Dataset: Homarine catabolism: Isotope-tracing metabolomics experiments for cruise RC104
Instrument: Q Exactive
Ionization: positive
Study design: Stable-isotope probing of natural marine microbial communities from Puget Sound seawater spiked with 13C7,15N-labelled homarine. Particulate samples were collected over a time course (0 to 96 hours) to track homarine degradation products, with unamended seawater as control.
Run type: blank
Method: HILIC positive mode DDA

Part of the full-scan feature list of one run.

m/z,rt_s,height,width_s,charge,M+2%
237.954,1006,6.8e3,20,-,-
95.019,1007,8.7e3,10,-,-
89.060,1007,8.2e3,27,-,-
222.112,1007,6.7e3,10,-,-
105.074,1007,6.6e3,18,-,-
337.934,1007,5.9e3,11,-,-
503.911,1009,1.1e4,87,-,-
153.051,1009,7.7e3,10,-,-
229.199,1009,7.3e3,40,-,-
112.087,1009,6.3e3,16,-,-
313.143,1010,1.3e4,74,-,-
256.976,1010,8.2e3,24,-,-
500.948,1010,8.1e3,43,-,-
175.123,1010,6.8e3,27,-,-
157.979,1012,3.1e4,306,-,-
123.015,1012,9.6e3,114,-,-
158.154,1012,9.0e3,82,-,-
309.954,1012,8.8e3,11,-,-
164.612,1012,8.4e3,50,-,-
178.082,1012,7.8e3,20,-,-
409.984,1012,7.0e3,36,-,-
214.902,1012,6.4e3,18,-,-
117.066,1012,6.2e3,16,-,-
123.394,1013,1.3e4,18,-,-
663.861,1013,9.3e3,79,-,-
163.525,1013,8.3e3,25,-,-
111.541,1013,7.6e3,24,-,-
232.984,1014,2.7e4,91,-,-
319.114,1014,1.2e4,74,-,-
254.999,1014,1.2e4,137,-,-
268.977,1014,9.5e3,10,-,-
436.342,1014,9.2e3,53,-,-
192.954,1014,8.4e3,45,-,-
243.207,1014,7.6e3,9,-,-
88.089,1014,6.3e3,30,-,-
122.072,1014,5.7e3,13,-,-
113.071,1016,9.6e3,93,-,-
384.403,1016,8.9e3,25,-,-
394.006,1016,8.7e3,37,-,-
370.991,1016,6.6e3,10,-,-
